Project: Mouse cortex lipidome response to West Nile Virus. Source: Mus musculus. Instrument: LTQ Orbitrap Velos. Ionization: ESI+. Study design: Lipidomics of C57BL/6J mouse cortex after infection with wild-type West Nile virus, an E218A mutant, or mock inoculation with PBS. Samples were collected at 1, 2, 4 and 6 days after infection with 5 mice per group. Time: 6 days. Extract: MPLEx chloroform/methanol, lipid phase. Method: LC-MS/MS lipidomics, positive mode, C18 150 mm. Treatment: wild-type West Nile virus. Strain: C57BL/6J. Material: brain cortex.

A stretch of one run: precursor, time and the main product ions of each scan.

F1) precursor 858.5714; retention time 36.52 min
> 207.952 12
> 574.176 4
> 651.534 23
> 673.547 100
> 674.594 3
> 760.585 10
> 771.464 57
> 793.422 2
> 814.743 2
> 822.563 4
> 840.630 8

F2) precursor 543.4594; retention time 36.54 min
> 189.031 4
> 191.144 3
> 309.184 3
> 325.226 5
> 355.296 5
> 364.228 3
> 397.192 5
> 408.208 5
> 410.358 4
> 411.308 4
> 414.243 4
> 422.990 4
> 439.178 3
> 440.898 9
> 443.417 3
> 444.423 3
> 453.522 7
> 459.257 3
> 461.396 3
> 469.338 5
> 470.324 4
> 471.307 8
> 474.044 3
> 483.392 6
> 487.102 13
> 496.346 4
> 497.653 5
> 498.558 10
> 500.004 3
> 506.329 3
> 508.514 5
> 509.380 4
> 511.262 3
> 516.267 3
> 525.678 100
> 526.635 19

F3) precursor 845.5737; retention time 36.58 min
> 94.075 4
> 152.954 3
> 163.111 22
> 184.073 32
> 219.173 100
> 256.256 4
> 287.313 3
> 332.240 4
> 332.947 4
> 605.365 4

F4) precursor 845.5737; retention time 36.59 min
> 219.158 20
> 480.408 4
> 491.527 3
> 505.249 6
> 538.303 5
> 545.542 2
> 573.566 6
> 576.248 100
> 581.452 4
> 583.304 3
> 594.318 3
> 612.355 2
> 621.191 3
> 627.479 2
> 632.297 52
> 633.339 4
> 660.647 24
> 688.443 8
> 703.946 6
> 704.718 6
> 721.610 17
> 722.712 5
> 743.342 2
> 748.080 8
> 757.418 4
> 760.512 3
> 785.438 10
> 786.671 27
> 788.172 2
> 790.221 8
> 802.521 13
> 809.456 9
> 813.381 3
> 817.851 5
> 827.490 26
> 828.531 3

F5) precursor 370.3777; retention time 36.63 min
> 106.125 4
> 171.080 4
> 174.957 2
> 183.160 3
> 187.029 4
> 190.191 3
> 194.897 3
> 246.192 2
> 280.794 3
> 282.298 2
> 284.906 10
> 296.327 4
> 307.380 8
> 309.271 4
> 310.175 4
> 311.813 16
> 314.216 11
> 322.302 3
> 325.146 26
> 326.321 3
> 328.053 10
> 329.053 12
> 334.310 6
> 342.343 3
> 352.338 100
> 353.270 9

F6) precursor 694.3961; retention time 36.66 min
> 164.932 4
> 338.195 17
> 354.127 7
> 382.190 9
> 394.941 6
> 402.943 14
> 411.171 5
> 413.457 12
> 414.459 14
> 437.252 43
> 438.382 67
> 479.248 22
> 504.852 15
> 509.131 7
> 530.651 6
> 532.307 13
> 533.466 16
> 544.564 57
> 547.304 10
> 551.529 4
> 553.468 5
> 585.974 10
> 592.383 9
> 596.503 11
> 601.066 10
> 608.950 6
> 621.888 14
> 626.164 7
> 630.791 19
> 636.261 28
> 637.210 8
> 638.357 100
> 650.072 31
> 668.383 8
> 675.634 15
> 676.626 41

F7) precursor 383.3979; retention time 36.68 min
> 116.116 5
> 135.103 7
> 147.083 8
> 149.042 3
> 167.947 3
> 173.164 7
> 181.155 4
> 189.224 3
> 197.054 4
> 211.133 4
> 213.165 9
> 225.124 4
> 229.241 3
> 237.194 6
> 239.247 5
> 243.204 8
> 247.194 16
> 255.233 3
> 271.104 7
> 279.088 3
> 285.077 4
> 291.254 7
> 295.165 7
> 297.237 9
> 301.353 12
> 313.387 13
> 323.085 25
> 325.097 9
> 329.139 13
> 339.265 6
> 341.259 4
> 347.352 4
> 348.243 6
> 353.356 5
> 365.406 100
> 374.393 5

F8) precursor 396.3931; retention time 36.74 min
> 119.103 24
> 131.975 55
> 143.108 15
> 218.135 8
> 223.173 61
> 225.076 45
> 294.194 12
> 296.328 29
> 298.174 21
> 307.184 30
> 311.014 42
> 316.105 13
> 318.287 39
> 325.159 61
> 338.126 11
> 341.140 31
> 352.145 7
> 358.142 21
> 360.327 45
> 368.300 35
> 378.343 100

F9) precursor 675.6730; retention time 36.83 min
> 167.178 12
> 181.044 13
> 184.939 14
> 221.762 15
> 244.945 32
> 303.284 16
> 338.365 33
> 369.195 16
> 393.096 21
> 394.401 18
> 416.365 23
> 439.220 22
> 451.395 17
> 470.135 20
> 480.294 11
> 503.475 32
> 524.229 28
> 535.212 12
> 567.458 17
> 578.221 14
> 587.386 52
> 591.195 14
> 592.392 15
> 611.381 20
> 615.430 39
> 617.398 28
> 620.478 70
> 627.294 14
> 630.636 33
> 631.879 12
> 637.631 19
> 639.645 18
> 643.613 15
> 646.398 31
> 657.394 100
> 658.422 48

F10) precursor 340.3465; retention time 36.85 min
> 241.177 2
> 242.135 2
> 256.269 3
> 270.211 3
> 284.297 3
> 303.258 4
> 304.273 3
> 305.291 46
> 322.288 5
> 323.277 100

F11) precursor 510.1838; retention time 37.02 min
> 237.078 100
> 238.079 33
> 239.075 76
> 313.095 3

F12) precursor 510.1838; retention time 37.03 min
> 237.035 12
> 238.014 5
> 239.008 12
> 460.240 4
> 461.142 100

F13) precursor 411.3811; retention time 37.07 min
> 91.098 8
> 109.051 84
> 122.959 12
> 127.011 30
> 203.110 14
> 213.047 5
> 217.118 55
> 225.065 21
> 277.210 25
> 285.284 34
> 299.050 7
> 327.059 20
> 329.216 47
> 333.210 10
> 336.200 31
> 339.358 33
> 353.217 26
> 369.177 100
> 376.256 37
> 393.466 85
> 394.205 34

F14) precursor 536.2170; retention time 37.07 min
> 95.085 2
> 106.969 2
> 109.101 3
> 149.044 62
> 167.055 17
> 221.084 15
> 223.063 11
> 225.042 4
> 237.078 7
> 239.093 4
> 281.050 80
> 299.061 100
> 326.963 4
> 341.016 12
> 344.975 24
> 359.027 16
> 415.035 48
> 451.380 4
> 503.105 3

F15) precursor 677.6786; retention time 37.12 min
> 165.095 21
> 185.018 21
> 249.744 16
> 255.173 14
> 278.208 13
> 299.128 15
> 302.017 23
> 307.139 11
> 331.380 20
> 355.334 10
> 369.695 16
> 435.274 22
> 445.268 26
> 452.386 9
> 463.359 26
> 475.482 24
> 487.289 39
> 513.489 10
> 517.228 23
> 533.501 18
> 545.260 10
> 548.222 11
> 549.361 9
> 557.526 23
> 571.914 18
> 589.696 10
> 592.380 58
> 595.167 14
> 600.418 25
> 617.603 30
> 619.634 10
> 621.441 11
> 624.507 22
> 642.540 19
> 659.683 100
> 662.574 16

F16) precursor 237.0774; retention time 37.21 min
> 116.968 18
> 134.978 2
> 152.989 1
> 195.036 24
> 207.069 1
> 223.063 4
> 237.079 100

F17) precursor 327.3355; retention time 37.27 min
> 91.085 3
> 95.085 4
> 98.984 100
> 109.101 5
> 139.006 3
> 147.055 3
> 153.070 25
> 164.920 5
> 171.079 6
> 174.991 13
> 191.857 4
> 215.069 8
> 229.101 7
> 233.035 38
> 234.040 4
> 251.046 18
> 298.030 3

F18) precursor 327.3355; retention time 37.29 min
> 113.083 2
> 129.116 4
> 133.032 3
> 155.113 4
> 169.139 3
> 171.220 3
> 175.142 10
> 177.021 3
> 206.980 5
> 235.257 6
> 239.190 2
> 241.908 4
> 243.218 3
> 250.999 100
> 253.197 3
> 255.207 13
> 267.140 12
> 269.218 10
> 281.245 15
> 282.196 3
> 283.263 6
> 285.133 7
> 299.272 7
> 309.275 22
> 310.125 6

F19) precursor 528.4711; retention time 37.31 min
> 185.170 9
> 191.102 5
> 201.096 5
> 222.202 8
> 227.180 7
> 283.196 9
> 311.358 6
> 325.228 8
> 353.380 10
> 365.353 12
> 381.430 11
> 384.251 5
> 387.157 9
> 388.361 6
> 395.332 25
> 409.237 6
> 423.425 60
> 427.332 6
> 443.989 15
> 447.329 24
> 454.262 10
> 456.528 16
> 465.379 43
> 467.186 8
> 470.472 17
> 471.352 7
> 472.391 9
> 481.288 7
> 483.421 96
> 486.567 16
> 493.498 20
> 498.097 8
> 501.266 7
> 510.404 64
> 511.406 100
> 519.805 7

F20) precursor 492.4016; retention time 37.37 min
> 141.107 2
> 227.864 2
> 238.141 3
> 270.225 100
> 289.225 2
> 362.297 2
> 392.802 3
> 404.192 5
> 418.262 5
> 428.762 7
> 432.227 6
> 447.435 38
> 450.455 2
> 474.336 22
> 475.286 8

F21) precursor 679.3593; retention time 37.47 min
> 179.097 11
> 216.934 11
> 267.260 34
> 271.221 24
> 292.231 17
> 308.350 21
> 344.150 23
> 355.857 14
> 386.980 24
> 457.301 15
> 477.312 15
> 479.087 9
> 492.717 38
> 495.382 12
> 517.250 13
> 519.373 16
> 535.034 29
> 543.535 28
> 549.726 12
> 574.627 31
> 578.756 34
> 580.422 11
> 591.423 16
> 594.235 42
> 594.998 11
> 600.249 26
> 604.973 23
> 607.525 20
> 619.039 11
> 634.329 13
> 643.674 58
> 660.571 29
> 661.506 100
> 663.068 22
> 669.450 49
> 675.015 52

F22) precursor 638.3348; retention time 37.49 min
> 526.382 2
> 581.316 15
> 582.382 100
> 583.152 5
> 593.651 3
> 620.519 3
> 628.883 3

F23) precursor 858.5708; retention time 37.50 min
> 110.021 4
> 120.966 20
> 184.073 16
> 207.997 100
> 443.250 3
> 509.203 13
> 531.186 4
> 549.198 2
> 651.533 16
> 673.514 32
> 675.456 4
> 760.427 6
> 771.492 7

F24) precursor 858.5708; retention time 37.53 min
> 207.982 19
> 402.210 3
> 509.355 22
> 531.227 4
> 549.431 5
> 651.645 23
> 652.412 3
> 673.605 100
> 691.516 4
> 718.482 4
> 760.576 26
> 771.589 57
> 773.204 3
> 773.873 2
> 799.576 17
> 840.640 4
> 841.742 2

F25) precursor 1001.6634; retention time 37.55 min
> 349.085 19
> 362.298 33
> 363.046 15
> 525.560 30
> 580.450 20
> 637.254 30
> 651.215 22
> 652.312 30
> 671.652 22
> 672.978 20
> 733.544 15
> 798.552 15
> 800.483 61
> 802.711 16
> 813.554 19
> 816.560 14
> 827.487 18
> 839.653 27
> 841.499 29
> 856.730 52
> 881.671 100
> 885.245 13
> 903.654 17
> 904.579 14
> 915.514 25
> 916.593 95
> 935.921 16
> 938.745 16
> 941.299 33
> 942.306 25
> 944.581 25
> 956.415 19
> 972.204 22
> 973.106 34
> 983.463 89
> 984.990 15

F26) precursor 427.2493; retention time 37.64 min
> 111.019 4
> 129.047 14
> 165.015 3
> 178.976 30
> 194.975 3
> 247.037 40
> 261.041 50
> 263.043 4
> 269.147 100
> 279.095 2
> 287.183 19
> 329.076 52
> 343.167 3
> 382.326 4
> 409.409 6
> 410.467 2
> 411.303 2

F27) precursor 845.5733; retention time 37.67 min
> 163.111 43
> 179.107 5
> 184.073 10
> 219.174 100
> 346.175 8
> 364.186 18
> 470.226 12
> 526.291 2
> 576.267 2
> 662.479 5

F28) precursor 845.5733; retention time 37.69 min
> 219.110 9
> 470.248 9
> 526.337 11
> 576.346 4
> 632.432 24
> 660.681 4
> 687.339 4
> 688.448 100
> 744.402 8
> 786.527 4
> 827.547 3

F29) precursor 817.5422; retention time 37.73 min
> 184.090 9
> 349.239 9
> 359.176 4
> 378.273 8
> 383.213 8
> 389.219 4
> 437.268 4
> 453.274 4
> 457.185 52
> 481.355 100
> 497.140 8
> 534.115 8
> 567.606 4
> 574.211 9
> 591.451 6
> 612.417 5
> 622.828 7
> 628.502 6
> 632.513 10
> 641.467 6
> 658.447 11
> 663.402 13
> 671.799 8
> 674.092 4
> 676.413 29
> 679.296 5
> 689.435 4
> 703.870 7
> 707.608 7
> 719.562 25
> 737.457 10
> 754.705 11
> 758.610 10
> 763.891 7
> 775.730 6
> 799.657 34

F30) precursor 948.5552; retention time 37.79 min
> 106.086 3
> 128.954 4
> 152.107 4
> 305.881 4
> 368.318 4
> 453.882 5
> 490.017 5
> 509.203 24
> 510.203 25
> 511.208 15
> 532.177 7
> 536.308 3
> 593.690 4
> 860.429 13
> 861.428 100
> 862.424 14
> 863.469 7
> 921.570 3

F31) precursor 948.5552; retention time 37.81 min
> 341.660 2
> 441.314 2
> 509.653 3
> 510.337 4
> 530.935 2
> 618.377 2
> 619.277 18
> 620.329 11
> 621.259 3
> 651.179 3
> 684.570 5
> 786.887 2
> 806.548 3
> 817.546 3
> 824.685 2
> 828.797 3
> 839.513 3
> 859.413 6
> 860.559 54
> 861.481 100
> 862.533 13
> 863.552 17
> 864.881 2
> 876.376 3
> 888.955 3
> 912.067 5
> 930.021 4
> 930.712 2
> 931.776 4

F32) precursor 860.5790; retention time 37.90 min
> 110.018 6
> 120.965 20
> 147.052 6
> 164.931 9
> 184.073 65
> 207.997 100
> 210.000 9
> 270.701 7
> 290.982 5
> 329.100 5
> 335.178 6
> 343.341 5
> 353.254 6
> 355.235 6
> 475.163 6
> 509.201 55
> 510.204 69
> 531.178 10
> 532.185 10
> 550.198 11
> 574.058 6
> 653.548 13
> 675.521 20
> 696.173 6
> 719.489 20
> 737.464 6
> 767.381 6
> 773.504 12

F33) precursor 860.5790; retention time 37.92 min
> 208.061 11
> 449.081 3
> 477.955 4
> 509.258 17
> 510.199 29
> 524.346 5
> 530.332 4
> 534.362 5
> 549.233 11
> 564.406 4
> 652.097 4
> 653.685 20
> 670.804 4
> 673.494 9
> 675.589 100
> 693.543 8
> 702.585 4
> 707.744 4
> 719.553 10
> 720.424 7
> 721.573 3
> 737.533 8
> 760.401 6
> 762.663 11
> 773.506 96
> 775.694 7
> 800.510 4
> 801.472 38
> 802.647 6
> 815.517 13
> 817.524 51
> 818.711 5
> 828.619 12
> 839.052 5
> 842.501 37
> 843.609 5

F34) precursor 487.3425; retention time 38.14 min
> 206.033 4
> 208.123 5
> 220.136 3
> 348.328 30
> 349.392 4
> 386.254 7
> 404.296 21
> 405.326 3
> 431.322 2
> 442.461 2
> 469.382 61
> 470.369 100
> 471.342 23

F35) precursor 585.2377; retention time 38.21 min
> 211.156 21
> 340.006 15
> 521.539 6
> 566.383 3
> 568.158 100

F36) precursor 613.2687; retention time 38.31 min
> 231.204 69
> 273.138 70
> 290.861 72
> 369.344 66
> 495.520 100
> 506.877 62
> 524.791 38
> 576.865 80
> 595.501 61
> 596.545 41

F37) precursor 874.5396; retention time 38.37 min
> 255.259 6
> 307.180 4
> 312.010 2
> 482.368 3
> 524.384 7
> 533.229 4
> 547.287 3
> 552.903 2
> 554.535 3
> 589.297 5
> 590.161 3
> 591.552 3
> 654.410 3
> 673.786 3
> 689.593 100
> 730.535 3
> 733.666 12
> 737.788 2
> 742.532 2
> 743.390 5
> 746.358 3
> 769.485 4
> 784.704 2
> 787.504 32
> 792.497 3
> 814.893 12
> 815.584 7
> 818.520 7
> 830.612 5
> 831.532 5
> 836.486 4
> 845.638 3
> 855.728 6
> 856.650 33
> 858.646 3
> 860.945 3

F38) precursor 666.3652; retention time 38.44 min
> 215.143 3
> 223.051 4
> 271.205 7
> 279.114 9
> 335.176 10
> 433.152 5
> 453.121 7
> 509.184 37
> 565.246 18
> 621.309 100

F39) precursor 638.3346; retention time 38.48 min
> 96.942 4
> 132.848 4
> 164.933 6
> 326.695 4
> 337.023 40
> 338.028 18
> 393.085 44
> 394.088 36
> 469.123 7
> 470.121 16
> 525.178 21
> 526.183 76
> 581.239 8
> 582.245 100
> 612.472 5

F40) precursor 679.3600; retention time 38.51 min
> 167.147 9
> 182.925 11
> 206.991 7
> 227.240 5
> 280.321 10
> 297.238 6
> 311.198 23
> 331.264 10
> 332.238 10
> 341.333 11
> 359.210 13
> 365.158 9
> 368.043 11
> 375.335 8
> 473.298 5
> 496.416 13
> 512.429 15
> 529.639 11
> 534.505 14
> 539.318 13
> 563.038 16
> 582.183 8
> 589.398 10
> 592.543 21
> 593.347 20
> 594.499 14
> 595.683 7
> 604.365 33
> 605.310 9
> 607.608 20
> 618.223 12
> 619.385 81
> 623.584 5
> 634.869 12
> 661.431 100
> 662.337 42
